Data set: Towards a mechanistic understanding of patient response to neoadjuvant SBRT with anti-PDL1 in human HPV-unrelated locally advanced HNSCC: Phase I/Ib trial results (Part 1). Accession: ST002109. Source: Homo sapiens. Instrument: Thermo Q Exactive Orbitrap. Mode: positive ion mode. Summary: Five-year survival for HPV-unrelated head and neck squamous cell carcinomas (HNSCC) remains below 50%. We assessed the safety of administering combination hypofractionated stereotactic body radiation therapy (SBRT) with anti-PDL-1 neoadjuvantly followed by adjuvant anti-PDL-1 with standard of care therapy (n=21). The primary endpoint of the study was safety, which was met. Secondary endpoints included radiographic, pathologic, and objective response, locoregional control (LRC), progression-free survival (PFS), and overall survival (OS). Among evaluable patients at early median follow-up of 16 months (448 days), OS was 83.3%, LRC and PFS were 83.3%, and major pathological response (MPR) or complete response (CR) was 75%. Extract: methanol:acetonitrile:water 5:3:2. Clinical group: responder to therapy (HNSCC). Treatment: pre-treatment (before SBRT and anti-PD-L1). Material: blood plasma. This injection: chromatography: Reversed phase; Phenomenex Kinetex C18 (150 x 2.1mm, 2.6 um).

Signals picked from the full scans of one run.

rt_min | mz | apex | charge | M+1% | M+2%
3.41 | 138.055 | 2.6e4 | - | - | -
3.41 | 137.095 | 2.6e4 | - | - | -
3.41 | 164.095 | 2.3e4 | - | - | -
3.41 | 194.104 | 2.3e4 | - | - | -
3.41 | 168.096 | 2.3e4 | - | - | -
3.41 | 114.030 | 2.2e4 | - | - | -
3.41 | 132.066 | 2.0e4 | - | - | -
3.41 | 112.059 | 2.0e4 | - | - | -
3.41 | 158.081 | 2.0e4 | - | - | -
3.41 | 151.069 | 1.8e4 | - | - | -
3.41 | 90.092 | 1.7e4 | - | - | -
3.41 | 134.045 | 1.7e4 | - | - | -
3.41 | 177.109 | 1.6e4 | - | - | -
3.41 | 126.066 | 3.0e5 | - | - | -
3.41 | 804.550 | 8.6e4 | 1 | 34 | -
3.41 | 130.061 | 6.5e4 | - | - | -
3.41 | 116.082 | 6.2e4 | - | - | -
3.41 | 106.050 | 5.7e4 | - | - | -
3.41 | 158.056 | 4.8e4 | - | - | -
3.41 | 807.570 | 4.2e4 | - | - | -
3.41 | 521.136 | 3.3e4 | - | - | -
3.41 | 169.108 | 3.2e4 | - | - | -
3.41 | 788.609 | 3.1e4 | - | - | -
3.41 | 86.037 | 2.7e4 | - | - | -
3.42 | 182.092 | 6.7e4 | - | - | -
3.42 | 125.035 | 3.5e4 | - | - | -
3.42 | 158.154 | 2.1e4 | - | - | -
3.42 | 121.975 | 1.9e4 | - | - | -
3.42 | 90.977 | 7.1e4 | - | - | -
3.42 | 154.134 | 4.6e4 | - | - | -
3.42 | 181.145 | 4.4e4 | - | - | -
3.42 | 92.038 | 2.3e4 | - | - | -
3.43 | 786.600 | 1.5e5 | - | - | -
3.43 | 783.571 | 1.2e5 | - | - | -
3.43 | 784.583 | 1.1e5 | - | - | -
3.43 | 808.582 | 8.3e4 | - | - | -
3.43 | 781.554 | 6.5e4 | - | - | -
3.43 | 234.098 | 3.6e4 | - | - | -
3.43 | 240.232 | 2.8e4 | - | - | -
3.43 | 223.988 | 2.0e4 | - | - | -
3.43 | 119.047 | 1.9e4 | - | - | -
3.43 | 310.310 | 6.5e4 | - | - | -
3.43 | 146.117 | 4.3e4 | - | - | -
3.43 | 762.591 | 2.8e4 | - | - | -
3.43 | 416.364 | 2.6e4 | - | - | -
3.44 | 205.096 | 2.6e4 | - | - | -
3.44 | 157.097 | 2.6e4 | - | - | -
3.44 | 148.050 | 2.2e4 | - | - | -
3.44 | 136.070 | 2.2e4 | - | - | -
3.44 | 322.077 | 2.1e4 | - | - | -
3.44 | 256.263 | 2.0e4 | - | - | -
3.44 | 269.211 | 1.6e4 | - | - | -
3.45 | 109.059 | 4.1e4 | - | - | -
3.45 | 217.104 | 3.6e4 | - | - | -
3.45 | 152.070 | 2.1e4 | - | - | -
3.45 | 180.100 | 9.1e4 | - | - | -
3.45 | 155.069 | 4.6e4 | - | - | -
3.45 | 143.045 | 3.0e4 | - | - | -
3.45 | 83.025 | 2.8e4 | - | - | -
3.45 | 271.227 | 1.6e4 | - | - | -
3.46 | 165.077 | 3.1e5 | - | - | -
3.46 | 97.064 | 2.7e5 | - | - | -
3.46 | 150.066 | 2.6e5 | - | - | -
3.46 | 74.048 | 1.7e5 | - | - | -
3.46 | 84.032 | 1.5e5 | - | - | -
3.46 | 72.082 | 1.4e5 | - | - | -
3.46 | 168.077 | 1.3e5 | - | - | -
3.46 | 195.088 | 1.3e5 | - | - | -
3.46 | 205.108 | 1.3e5 | - | - | -
3.46 | 150.090 | 1.2e5 | - | - | -
3.46 | 220.119 | 1.0e5 | - | - | -
3.46 | 165.090 | 9.5e4 | - | - | -
3.46 | 139.061 | 9.2e4 | - | - | -
3.46 | 211.082 | 9.1e4 | - | - | -
3.46 | 117.030 | 8.4e4 | - | - | -
3.46 | 97.053 | 8.4e4 | - | - | -
3.46 | 125.054 | 8.3e4 | - | - | -
3.46 | 198.087 | 7.2e4 | - | - | -
3.46 | 158.092 | 7.0e4 | - | - | -
3.46 | 155.093 | 6.7e4 | - | - | -
3.46 | 141.102 | 6.6e4 | - | - | -
3.46 | 170.092 | 6.2e4 | - | - | -
3.46 | 82.639 | 6.1e4 | - | - | -
3.46 | 83.486 | 6.0e4 | - | - | -
3.46 | 113.060 | 5.9e4 | - | - | -
3.46 | 124.040 | 5.8e4 | - | - | -
3.46 | 99.019 | 5.5e4 | - | - | -
3.46 | 124.063 | 5.0e4 | - | - | -
3.46 | 169.072 | 4.9e4 | - | - | -
3.46 | 82.042 | 4.7e4 | - | - | -
3.46 | 86.037 | 4.4e4 | - | - | -
3.46 | 116.046 | 3.8e4 | - | - | -
3.46 | 168.113 | 3.8e4 | - | - | -
3.46 | 109.051 | 3.5e4 | - | - | -
3.46 | 101.048 | 3.3e4 | - | - | -
3.46 | 150.086 | 3.3e4 | - | - | -
3.46 | 127.062 | 3.0e4 | - | - | -
3.46 | 124.059 | 3.0e4 | - | - | -
3.46 | 87.045 | 2.8e4 | - | - | -
3.46 | 208.119 | 2.5e4 | - | - | -
3.46 | 139.106 | 2.5e4 | - | - | -
3.46 | 164.106 | 2.3e4 | - | - | -
3.46 | 236.114 | 2.1e4 | - | - | -
3.46 | 178.117 | 2.0e4 | - | - | -
3.46 | 253.216 | 2.0e4 | - | - | -
3.46 | 135.092 | 2.0e4 | - | - | -
3.46 | 134.045 | 1.9e4 | - | - | -
3.46 | 86.044 | 1.5e5 | - | - | -
3.46 | 154.990 | 1.1e5 | - | - | -
3.46 | 125.107 | 1.1e5 | - | - | -
3.46 | 72.065 | 8.3e4 | - | - | -
3.46 | 98.080 | 6.8e4 | - | - | -
3.46 | 166.134 | 3.4e4 | - | - | -
3.46 | 130.533 | 3.3e4 | - | - | -
3.46 | 109.023 | 2.5e4 | - | - | -
3.46 | 99.043 | 2.3e4 | - | - | -
3.47 | 112.063 | 2.6e5 | - | - | -
3.47 | 97.060 | 3.6e4 | - | - | -
3.47 | 668.176 | 2.9e4 | - | - | -
3.47 | 114.079 | 2.7e4 | - | - | -
3.47 | 212.093 | 2.6e4 | - | - | -
3.47 | 217.120 | 2.2e4 | - | - | -
3.47 | 88.096 | 2.1e4 | - | - | -
3.48 | 73.053 | 8.4e4 | - | - | -
3.48 | 83.081 | 4.1e4 | - | - | -
3.48 | 224.012 | 5.8e4 | - | - | -
3.48 | 147.079 | 4.4e4 | - | - | -
3.48 | 205.017 | 4.3e4 | - | - | -
3.48 | 110.522 | 3.9e4 | - | - | -
3.48 | 109.522 | 1.8e4 | - | - | -
3.49 | 780.551 | 1.4e5 | - | - | -
3.49 | 191.129 | 3.5e4 | - | - | -
3.49 | 173.078 | 2.8e4 | - | - | -
3.49 | 782.568 | 2.0e5 | - | - | -
3.49 | 131.534 | 2.8e4 | - | - | -
3.49 | 254.248 | 2.4e4 | - | - | -
3.49 | 370.354 | 2.1e4 | - | - | -
3.50 | 114.103 | 6.2e4 | - | - | -
3.50 | 155.101 | 4.4e4 | - | - | -
3.50 | 73.077 | 4.3e4 | - | - | -
3.50 | 108.081 | 3.5e4 | - | - | -
3.50 | 103.087 | 3.3e4 | - | - | -
3.50 | 137.107 | 3.1e4 | - | - | -
3.50 | 164.095 | 2.8e4 | - | - | -
3.50 | 208.155 | 2.1e4 | - | - | -
3.50 | 170.096 | 2.0e4 | - | - | -
3.50 | 208.957 | 1.9e4 | - | - | -
3.50 | 199.180 | 1.9e4 | - | - | -
3.51 | 104.107 | 3.0e5 | - | - | -
3.51 | 146.117 | 5.8e4 | - | - | -
3.51 | 114.055 | 5.6e4 | - | - | -
3.51 | 446.120 | 5.0e4 | - | - | -
3.51 | 178.072 | 3.7e4 | - | - | -
3.51 | 124.059 | 3.4e4 | - | - | -
3.51 | 154.086 | 2.8e4 | - | - | -
3.51 | 299.258 | 2.6e4 | - | - | -
3.51 | 176.082 | 2.5e4 | - | - | -
3.51 | 156.065 | 2.2e4 | - | - | -
3.52 | 141.079 | 1.3e5 | - | - | -
3.52 | 157.061 | 8.5e4 | - | - | -
3.52 | 97.053 | 7.0e4 | - | - | -
3.52 | 127.039 | 5.3e4 | - | - | -
3.52 | 149.045 | 4.5e4 | - | - | -
3.52 | 86.072 | 3.8e4 | - | - | -
3.52 | 108.064 | 3.4e4 | - | - | -
3.52 | 129.055 | 3.2e4 | - | - | -
3.52 | 86.037 | 3.0e4 | - | - | -
3.52 | 201.101 | 2.8e4 | - | - | -
3.52 | 156.113 | 2.8e4 | - | - | -
3.52 | 239.133 | 2.2e4 | - | - | -
3.52 | 264.090 | 2.1e4 | - | - | -
3.52 | 281.247 | 1.9e4 | - | - | -
3.52 | 595.155 | 1.8e4 | - | - | -
3.53 | 178.991 | 5.0e4 | - | - | -
3.53 | 178.097 | 3.2e4 | - | - | -
3.53 | 159.113 | 3.0e4 | - | - | -
3.53 | 175.061 | 3.0e4 | - | - | -
3.53 | 85.053 | 2.6e4 | - | - | -
3.53 | 241.074 | 2.5e4 | - | - | -
3.53 | 178.117 | 2.4e4 | - | - | -
3.53 | 182.985 | 2.6e5 | - | - | -
3.53 | 138.995 | 8.4e4 | - | - | -
3.53 | 192.124 | 6.5e4 | - | - | -
3.53 | 199.988 | 4.0e4 | - | - | -
3.53 | 154.117 | 1.9e4 | - | - | -
3.54 | 336.326 | 1.1e5 | - | - | -
3.54 | 281.164 | 2.3e4 | - | - | -
3.54 | 193.145 | 1.8e4 | - | - | -
3.55 | 585.270 | 2.8e5 | 1 | 34 | -
3.55 | 760.583 | 2.6e5 | 1 | 53 | -
3.55 | 782.567 | 2.4e5 | - | - | -
3.55 | 786.599 | 1.7e5 | - | - | -
3.55 | 784.583 | 1.5e5 | - | - | -
3.55 | 584.262 | 9.8e4 | - | - | -
3.55 | 299.139 | 8.9e4 | - | - | -
3.55 | 136.022 | 6.9e4 | - | - | -
3.55 | 122.084 | 4.7e4 | - | - | -
3.55 | 227.154 | 3.7e4 | - | - | -
3.55 | 240.232 | 2.5e4 | - | - | -
3.55 | 114.030 | 2.3e4 | - | - | -
3.55 | 99.044 | 2.1e4 | - | - | -
3.55 | 152.101 | 2.0e4 | - | - | -
3.55 | 102.068 | 2.0e4 | - | - | -
3.55 | 355.069 | 6.5e4 | - | - | -
3.55 | 322.077 | 1.9e4 | - | - | -
3.56 | 180.096 | 3.4e5 | - | - | -
3.56 | 197.103 | 3.2e5 | - | - | -
3.56 | 94.053 | 2.7e5 | - | - | -
3.56 | 167.093 | 2.4e5 | - | - | -
3.56 | 136.062 | 2.0e5 | - | - | -
3.56 | 125.082 | 1.7e5 | - | - | -
3.56 | 372.101 | 1.3e5 | - | - | -
3.56 | 463.130 | 6.3e4 | - | - | -
3.56 | 109.064 | 6.2e4 | - | - | -
3.56 | 82.638 | 6.1e4 | - | - | -
3.56 | 83.486 | 5.5e4 | - | - | -
3.56 | 147.079 | 5.4e4 | - | - | -
3.56 | 113.060 | 5.2e4 | - | - | -
3.56 | 667.175 | 5.2e4 | - | - | -
3.56 | 118.065 | 4.5e4 | - | - | -
3.56 | 225.060 | 4.2e4 | - | - | -
3.56 | 73.049 | 4.2e4 | - | - | -
3.56 | 97.053 | 3.9e4 | - | - | -
3.56 | 164.057 | 2.5e4 | - | - | -
3.56 | 152.070 | 2.0e4 | - | - | -
3.56 | 194.112 | 1.9e4 | - | - | -
3.56 | 119.047 | 1.8e4 | - | - | -
3.56 | 93.045 | 1.1e5 | - | - | -
3.56 | 127.106 | 4.0e4 | - | - | -
3.56 | 167.056 | 4.0e4 | - | - | -
3.56 | 164.069 | 2.9e4 | - | - | -
3.57 | 110.020 | 2.5e5 | - | - | -
3.57 | 211.119 | 2.5e4 | - | - | -
3.58 | 130.098 | 2.6e4 | - | - | -
3.58 | 206.140 | 4.0e4 | - | - | -
3.58 | 164.118 | 3.5e4 | - | - | -
3.58 | 138.055 | 2.6e4 | - | - | -
3.58 | 89.035 | 2.3e4 | - | - | -
3.58 | 199.180 | 2.1e4 | - | - | -
3.59 | 760.583 | 2.4e5 | - | - | -
3.59 | 369.351 | 1.7e5 | 1 | 31 | -
3.59 | 176.093 | 1.4e5 | - | - | -
3.59 | 111.079 | 1.2e5 | - | - | -
3.59 | 109.040 | 1.1e5 | - | - | -
3.59 | 190.109 | 1.0e5 | - | - | -
3.59 | 139.087 | 7.2e4 | - | - | -
3.59 | 179.129 | 6.7e4 | - | - | -
3.59 | 162.077 | 6.7e4 | - | - | -
3.59 | 111.075 | 6.4e4 | - | - | -
3.59 | 149.023 | 6.4e4 | - | - | -
3.59 | 143.081 | 5.9e4 | - | - | -
3.59 | 209.103 | 5.8e4 | - | - | -
3.59 | 82.042 | 5.6e4 | - | - | -
3.59 | 125.059 | 4.7e4 | - | - | -
3.59 | 86.037 | 3.5e4 | - | - | -
3.59 | 156.113 | 3.3e4 | - | - | -
3.59 | 135.092 | 3.2e4 | - | - | -
3.59 | 75.032 | 2.4e4 | - | - | -
3.59 | 217.119 | 2.3e4 | - | - | -
3.59 | 175.085 | 2.2e4 | - | - | -
3.59 | 232.083 | 1.6e4 | - | - | -
3.60 | 758.568 | 3.3e5 | - | - | -
3.60 | 104.107 | 3.1e5 | - | - | -
3.60 | 70.066 | 2.0e5 | - | - | -
3.60 | 782.567 | 1.9e5 | 1 | 57 | -
3.60 | 165.113 | 1.6e5 | - | - | -
3.60 | 786.599 | 1.4e5 | - | - | -
3.60 | 808.582 | 9.5e4 | - | - | -
3.60 | 116.071 | 8.0e4 | - | - | -
3.60 | 189.113 | 7.4e4 | - | - | -
3.60 | 146.117 | 6.8e4 | - | - | -
3.60 | 391.284 | 6.2e4 | - | - | -
3.60 | 774.599 | 5.3e4 | - | - | -
3.60 | 194.140 | 5.1e4 | - | - | -
3.60 | 119.082 | 5.0e4 | - | - | -
3.60 | 130.086 | 4.6e4 | - | - | -
3.60 | 169.145 | 4.6e4 | - | - | -
3.60 | 229.119 | 4.0e4 | - | - | -
3.60 | 83.040 | 3.9e4 | - | - | -
3.60 | 254.247 | 3.6e4 | - | - | -
3.60 | 203.092 | 3.5e4 | - | - | -
3.60 | 144.077 | 3.2e4 | - | - | -
3.60 | 133.076 | 3.1e4 | - | - | -
3.60 | 110.080 | 3.1e4 | - | - | -
3.60 | 537.148 | 2.9e4 | - | - | -
3.60 | 158.154 | 2.7e4 | - | - | -
3.60 | 228.124 | 2.3e4 | - | - | -
3.60 | 83.073 | 3.9e4 | - | - | -
3.60 | 86.037 | 3.6e4 | - | - | -
3.60 | 164.093 | 3.5e4 | - | - | -
3.60 | 264.090 | 2.6e4 | - | - | -
3.60 | 85.048 | 2.5e4 | - | - | -
3.60 | 86.074 | 1.6e4 | - | - | -
3.61 | 180.124 | 3.8e4 | - | - | -
3.61 | 268.263 | 2.6e4 | - | - | -
3.61 | 125.047 | 2.2e4 | - | - | -
3.61 | 217.096 | 2.0e4 | - | - | -
3.62 | 223.063 | 3.1e5 | - | - | -
3.62 | 200.093 | 2.5e5 | - | - | -
3.62 | 174.090 | 1.8e5 | - | - | -
3.62 | 191.093 | 1.5e5 | - | - | -
3.62 | 105.045 | 1.5e5 | - | - | -
3.62 | 151.074 | 1.2e5 | - | - | -
3.62 | 133.051 | 1.2e5 | - | - | -
3.62 | 173.082 | 1.1e5 | - | - | -
3.62 | 162.090 | 1.1e5 | - | - | -
3.62 | 146.071 | 8.8e4 | - | - | -
3.62 | 162.066 | 6.4e4 | - | - | -
3.62 | 186.077 | 5.7e4 | - | - | -
3.62 | 67.030 | 5.0e4 | - | - | -
3.62 | 176.101 | 3.9e4 | - | - | -
3.62 | 202.072 | 3.8e4 | - | - | -
3.62 | 243.099 | 3.2e4 | - | - | -
3.62 | 447.116 | 3.0e4 | - | - | -
3.62 | 112.063 | 2.7e5 | - | - | -
3.62 | 153.090 | 2.7e5 | - | - | -
3.62 | 149.095 | 1.1e5 | - | - | -
3.62 | 519.138 | 9.8e4 | - | - | -
3.62 | 133.063 | 9.3e4 | - | - | -
3.62 | 122.059 | 7.8e4 | - | - | -
3.62 | 79.042 | 6.8e4 | - | - | -
3.62 | 168.040 | 6.4e4 | - | - | -
3.62 | 143.034 | 6.1e4 | - | - | -
3.62 | 180.090 | 5.9e4 | - | - | -
3.62 | 144.065 | 5.4e4 | - | - | -
3.62 | 227.104 | 5.3e4 | - | - | -
3.62 | 141.053 | 5.2e4 | - | - | -
3.62 | 166.061 | 5.2e4 | - | - | -
3.62 | 230.103 | 5.0e4 | - | - | -
3.62 | 160.087 | 4.7e4 | - | - | -
3.62 | 279.159 | 4.2e4 | - | - | -
3.62 | 142.110 | 3.9e4 | - | - | -
3.62 | 255.232 | 3.8e4 | - | - | -
3.62 | 611.166 | 3.0e4 | - | - | -
3.62 | 149.071 | 3.0e4 | - | - | -
3.62 | 464.131 | 2.9e4 | - | - | -
3.62 | 269.211 | 2.6e4 | - | - | -
3.62 | 154.086 | 2.6e4 | - | - | -
3.62 | 221.139 | 2.4e4 | - | - | -
3.62 | 595.135 | 2.4e4 | - | - | -
3.62 | 176.082 | 2.1e4 | - | - | -
3.63 | 82.042 | 5.4e4 | - | - | -
3.63 | 80.050 | 3.3e5 | 1 | 7 | -
3.63 | 101.108 | 5.9e4 | - | - | -
3.63 | 155.118 | 3.6e4 | - | - | -
3.63 | 109.023 | 2.6e4 | - | - | -
3.64 | 87.056 | 3.4e5 | - | - | -
3.64 | 84.056 | 3.3e5 | - | - | -
3.64 | 111.056 | 3.3e5 | - | - | -
3.64 | 128.118 | 3.3e5 | - | - | -
3.64 | 140.045 | 2.6e5 | - | - | -
3.64 | 114.067 | 2.6e5 | - | - | -
3.64 | 138.103 | 2.5e5 | - | - | -
3.64 | 118.050 | 2.4e5 | - | - | -
3.64 | 153.113 | 2.3e5 | - | - | -
3.64 | 97.040 | 2.3e5 | - | - | -
3.64 | 82.066 | 1.8e5 | - | - | -
3.64 | 123.079 | 1.7e5 | - | - | -
3.64 | 102.055 | 1.6e5 | - | - | -
3.64 | 115.087 | 1.6e5 | - | - | -
3.64 | 92.035 | 1.5e5 | - | - | -
3.64 | 127.050 | 1.4e5 | - | - | -
3.64 | 102.075 | 1.2e5 | - | - | -
3.64 | 140.118 | 1.2e5 | - | - | -
3.64 | 181.072 | 1.1e5 | - | - | -
3.64 | 156.040 | 9.6e4 | - | - | -
3.64 | 128.082 | 9.6e4 | - | - | -
3.64 | 131.045 | 9.3e4 | - | - | -
3.64 | 181.108 | 9.0e4 | - | - | -
3.64 | 172.071 | 8.7e4 | - | - | -
3.64 | 133.061 | 8.6e4 | - | - | -
3.64 | 106.040 | 8.4e4 | - | - | -
3.64 | 185.941 | 8.1e4 | - | - | -
3.64 | 126.055 | 6.8e4 | - | - | -
3.64 | 89.071 | 5.2e4 | - | - | -
3.64 | 100.027 | 4.9e4 | - | - | -
3.64 | 152.045 | 4.7e4 | - | - | -
3.64 | 66.035 | 4.5e4 | - | - | -
3.64 | 197.067 | 4.4e4 | - | - | -
3.64 | 86.084 | 3.9e4 | - | - | -
3.64 | 114.043 | 3.8e4 | - | - | -
3.64 | 127.074 | 3.7e4 | - | - | -
3.64 | 100.087 | 3.3e4 | - | - | -
3.64 | 167.930 | 3.0e4 | - | - | -
3.64 | 155.056 | 2.9e4 | - | - | -
3.64 | 165.041 | 1.9e4 | - | - | -
3.65 | 98.061 | 7.9e4 | - | - | -
3.65 | 104.071 | 3.7e4 | - | - | -
3.65 | 92.037 | 2.3e4 | - | - | -
3.66 | 139.098 | 6.7e4 | - | - | -
3.66 | 89.507 | 4.4e4 | - | - | -
3.66 | 113.091 | 3.5e4 | - | - | -
3.66 | 218.103 | 3.0e5 | 1 | 14 | -
3.66 | 151.098 | 2.6e5 | - | - | -
3.66 | 188.093 | 1.5e5 | - | - | -
3.66 | 163.061 | 1.2e5 | - | - | -
3.66 | 180.077 | 1.1e5 | - | - | -
3.66 | 167.129 | 1.0e5 | - | - | -
3.66 | 142.097 | 8.4e4 | - | - | -
3.66 | 214.109 | 7.9e4 | - | - | -
